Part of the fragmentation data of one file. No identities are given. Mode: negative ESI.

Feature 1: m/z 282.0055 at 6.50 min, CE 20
Top [above 50% of base peak]	214.0175
Mid [4-15%]	215.0211
Low [below 4%]	96.9594 / 125.8724 / 145.0611 / 215.0919

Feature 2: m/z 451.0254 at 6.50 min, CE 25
Top [above 50% of base peak]	214.0172
Mid [4-15%]	215.0207
Low [below 4%]	451.0279

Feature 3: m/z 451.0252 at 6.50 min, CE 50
Top [above 50% of base peak]	214.0171
High [15-50%]	134.0601
Mid [4-15%]	215.0207
Low [below 4%]	79.9562 / 96.9590 / 150.0550 / 170.9986

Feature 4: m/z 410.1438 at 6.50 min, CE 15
Top [above 50% of base peak]	410.1427
Mid [4-15%]	275.1073
Low [below 4%]	113.0242 / 175.0248 / 184.9505 / 212.0024 / 295.9549 / 341.9602 / 364.0089

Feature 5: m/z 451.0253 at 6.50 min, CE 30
Top [above 50% of base peak]	214.0172
Mid [4-15%]	215.0207

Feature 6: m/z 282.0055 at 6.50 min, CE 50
Top [above 50% of base peak]	134.0605 / 214.0175
High [15-50%]	79.9567 / 96.9594 / 125.8725 / 150.0554 / 170.9990
Mid [4-15%]	92.0499 / 107.0370 / 108.0196 / 124.0068 / 126.9042 / 135.0637 / 152.9170 / 172.0071 / 215.0210
Low [below 4%]	59.0129 / 80.9643 / 88.0394 / 108.0446 / 152.8943 / 197.9860

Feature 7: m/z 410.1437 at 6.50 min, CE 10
Top [above 50% of base peak]	410.1427
Low [below 4%]	175.0244 / 212.0022 / 275.1072 / 341.9601 / 364.0095 / 364.9842

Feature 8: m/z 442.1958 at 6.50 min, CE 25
Top [above 50% of base peak]	398.1683
High [15-50%]	267.0989 / 442.1948
Mid [4-15%]	113.0243 / 118.0508 / 166.0872 / 284.1254 / 323.1364 / 341.1467
Low [below 4%]	156.0413 / 187.1088 / 213.0881 / 223.1089 / 240.1354 / 279.1466 / 301.1519 / 380.1579 / 381.1418 / 396.0336

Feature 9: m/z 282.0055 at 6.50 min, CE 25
Top [above 50% of base peak]	214.0175
Mid [4-15%]	125.8725 / 215.0212
Low [below 4%]	96.9595 / 215.0922 / 238.0388

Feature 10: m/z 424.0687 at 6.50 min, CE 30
Top [above 50% of base peak]	214.0171
Mid [4-15%]	186.8553 / 215.0208
Low [below 4%]	96.9591 / 232.8736

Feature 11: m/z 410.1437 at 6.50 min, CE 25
Top [above 50% of base peak]	275.1073
High [15-50%]	410.1427
Low [below 4%]	128.0174 / 146.0822 / 212.0024 / 247.9653 / 364.0088

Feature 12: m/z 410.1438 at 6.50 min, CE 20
Top [above 50% of base peak]	275.1073 / 410.1427
Mid [4-15%]	247.9653
Low [below 4%]	113.0243 / 184.9500 / 212.0023 / 295.9548 / 364.0089

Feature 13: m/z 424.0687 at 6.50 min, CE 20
Top [above 50% of base peak]	214.0172
Mid [4-15%]	96.9591 / 186.8552 / 215.0207
Low [below 4%]	113.0234 / 232.8738 / 312.8302 / 344.8903

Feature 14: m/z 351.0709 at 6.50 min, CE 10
Top [above 50% of base peak]	351.0703
Low [below 4%]	113.0241 / 278.9053 / 282.9900 / 283.0182 / 284.0132 / 304.9655 / 306.0295 / 315.9498 / 333.0607

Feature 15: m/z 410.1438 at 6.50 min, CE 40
Top [above 50% of base peak]	128.0174 / 146.0822 / 275.1074
High [15-50%]	145.0440
Mid [4-15%]	71.0137 / 74.0069 / 111.0563 / 212.0024 / 247.9652
Low [below 4%]	71.0501 / 113.0244 / 137.0243 / 138.0276 / 164.9175 / 184.9502

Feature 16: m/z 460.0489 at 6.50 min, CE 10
Top [above 50% of base peak]	392.0602 / 460.0478
Mid [4-15%]	370.0778 / 414.0425 / 423.9979
Low [below 4%]	204.0299 / 283.9418

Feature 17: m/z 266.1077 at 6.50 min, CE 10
Top [above 50% of base peak]	266.1070
Low [below 4%]	73.0116

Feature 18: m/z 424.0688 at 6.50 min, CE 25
Top [above 50% of base peak]	214.0172
Mid [4-15%]	186.8552 / 215.0208
Low [below 4%]	96.9591 / 232.8735

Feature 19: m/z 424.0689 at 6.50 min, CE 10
Top [above 50% of base peak]	214.0174 / 424.0693
Mid [4-15%]	215.0210
Low [below 4%]	96.9590 / 186.8553 / 190.9649 / 312.8310 / 344.8913

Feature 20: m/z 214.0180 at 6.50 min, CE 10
Top [above 50% of base peak]	214.0178

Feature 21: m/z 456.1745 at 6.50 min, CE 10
Top [above 50% of base peak]	438.1630 / 456.1736
Mid [4-15%]	381.1415 / 439.1662
Low [below 4%]	154.0139 / 283.1411

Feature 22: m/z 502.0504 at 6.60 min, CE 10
Top [above 50% of base peak]	502.0496
Mid [4-15%]	382.1001
Low [below 4%]	96.9594 / 383.1031 / 456.0238

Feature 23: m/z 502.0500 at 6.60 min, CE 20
Top [above 50% of base peak]	382.0997
High [15-50%]	502.0492
Mid [4-15%]	96.9589 / 383.1028
Low [below 4%]	206.0673

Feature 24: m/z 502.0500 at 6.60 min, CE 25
Top [above 50% of base peak]	382.0997
High [15-50%]	206.0673
Mid [4-15%]	96.9589 / 115.0025 / 383.1028 / 502.0492
Low [below 4%]	250.0573

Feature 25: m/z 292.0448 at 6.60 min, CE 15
Top [above 50% of base peak]	224.0566
Mid [4-15%]	100.0039 / 246.0386 / 292.0452

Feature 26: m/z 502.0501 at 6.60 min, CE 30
Top [above 50% of base peak]	206.0673 / 382.0997
High [15-50%]	115.0024
Mid [4-15%]	96.9589 / 134.0460 / 250.0573 / 266.0887 / 383.1029
Low [below 4%]	207.0712

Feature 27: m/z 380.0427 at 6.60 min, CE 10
Top [above 50% of base peak]	380.0422
Low [below 4%]	300.0392

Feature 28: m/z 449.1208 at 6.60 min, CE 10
Top [above 50% of base peak]	224.0560
Mid [4-15%]	225.0597

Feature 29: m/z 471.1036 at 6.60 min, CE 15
Top [above 50% of base peak]	224.0566 / 471.1025
Low [below 4%]	100.0039 / 246.0386 / 321.0707

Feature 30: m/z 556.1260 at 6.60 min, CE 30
Top [above 50% of base peak]	57.9755
High [15-50%]	100.0039 / 224.0565
Mid [4-15%]	212.0024 / 331.0608
Low [below 4%]	123.0451 / 175.0612 / 321.1072 / 380.0425

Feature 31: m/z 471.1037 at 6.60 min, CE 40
Top [above 50% of base peak]	100.0039
High [15-50%]	123.0451 / 180.0667 / 224.0566
Mid [4-15%]	164.0353 / 165.0432 / 246.0387
Low [below 4%]	74.0246 / 108.0216

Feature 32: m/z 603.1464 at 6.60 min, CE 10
Top [above 50% of base peak]	603.1448
Mid [4-15%]	356.0990
Low [below 4%]	194.0456 / 216.0277 / 269.0666 / 271.0826 / 441.0807

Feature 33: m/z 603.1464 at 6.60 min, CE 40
Top [above 50% of base peak]	194.0459
High [15-50%]	150.0560 / 216.0279
Mid [4-15%]	100.0039
Low [below 4%]	224.0565

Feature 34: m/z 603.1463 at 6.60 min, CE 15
Top [above 50% of base peak]	356.0990 / 603.1448
High [15-50%]	216.0279
Mid [4-15%]	194.0459 / 224.0566

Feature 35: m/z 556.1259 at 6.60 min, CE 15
Top [above 50% of base peak]	331.0608
High [15-50%]	224.0566
Mid [4-15%]	57.9756 / 212.0024

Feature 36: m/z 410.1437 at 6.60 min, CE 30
Top [above 50% of base peak]	275.1073
Mid [4-15%]	128.0174 / 146.0822 / 247.9653 / 410.1427
Low [below 4%]	145.0440 / 212.0023

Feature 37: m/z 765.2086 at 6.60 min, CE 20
Top [above 50% of base peak]	382.0992
Mid [4-15%]	383.1026

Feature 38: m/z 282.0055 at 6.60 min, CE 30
Top [above 50% of base peak]	214.0175
Mid [4-15%]	125.8725 / 215.0210
Low [below 4%]	96.9595 / 134.0604 / 145.0611 / 215.0920 / 238.0385

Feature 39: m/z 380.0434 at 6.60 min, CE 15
Top [above 50% of base peak]	380.0425
Low [below 4%]	182.0281

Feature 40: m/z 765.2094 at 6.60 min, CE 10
Top [above 50% of base peak]	382.0998
Mid [4-15%]	383.1029

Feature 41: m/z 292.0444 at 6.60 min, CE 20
Top [above 50% of base peak]	224.0563
High [15-50%]	100.0036
Mid [4-15%]	123.0447 / 225.0600 / 246.0383
Low [below 4%]	180.0663

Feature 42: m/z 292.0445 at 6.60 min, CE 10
Top [above 50% of base peak]	224.0564
High [15-50%]	292.0443
Mid [4-15%]	246.0384
Low [below 4%]	225.0600

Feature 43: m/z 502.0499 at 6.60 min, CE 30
Top [above 50% of base peak]	206.0674 / 382.0997
High [15-50%]	115.0026
Mid [4-15%]	96.9590 / 134.0461 / 250.0574 / 266.0888 / 383.1029
Low [below 4%]	207.0714

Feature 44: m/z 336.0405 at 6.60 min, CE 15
Top [above 50% of base peak]	336.0399
Mid [4-15%]	246.0386
Low [below 4%]	79.9573 / 88.9879 / 167.0211 / 168.0242 / 217.9892 / 224.0566 / 248.9900 / 267.9696 / 301.0833 / 318.1099

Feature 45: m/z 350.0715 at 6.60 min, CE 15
Top [above 50% of base peak]	350.0707
Mid [4-15%]	313.9527
Low [below 4%]	113.0241 / 282.0155 / 303.9969

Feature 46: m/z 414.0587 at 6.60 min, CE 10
Top [above 50% of base peak]	414.0573
Mid [4-15%]	356.0990
Low [below 4%]	194.0459 / 216.0279 / 251.9609 / 252.0049 / 345.9856 / 396.0080

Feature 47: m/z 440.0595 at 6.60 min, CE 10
Top [above 50% of base peak]	440.0589
Mid [4-15%]	382.1001
Low [below 4%]	96.9596 / 175.0240 / 271.0819 / 350.8889 / 383.1031 / 404.0822 / 422.0488

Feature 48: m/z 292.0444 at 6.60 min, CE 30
Top [above 50% of base peak]	100.0036
High [15-50%]	123.0447 / 180.0663 / 224.0563
Mid [4-15%]	164.0350 / 165.0429 / 246.0383
Low [below 4%]	74.0243 / 108.0213 / 178.0507 / 211.9328

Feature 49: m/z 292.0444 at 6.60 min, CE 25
Top [above 50% of base peak]	100.0036 / 224.0563
High [15-50%]	123.0447
Mid [4-15%]	165.0428 / 180.0663 / 246.0383
Low [below 4%]	211.9328 / 225.0598

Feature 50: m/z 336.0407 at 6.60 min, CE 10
Top [above 50% of base peak]	336.0399
Mid [4-15%]	246.0386
Low [below 4%]	301.0835 / 318.1099

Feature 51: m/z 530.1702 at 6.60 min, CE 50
Top [above 50% of base peak]	96.9586
Low [below 4%]	79.9555

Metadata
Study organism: Homo sapiens
Title: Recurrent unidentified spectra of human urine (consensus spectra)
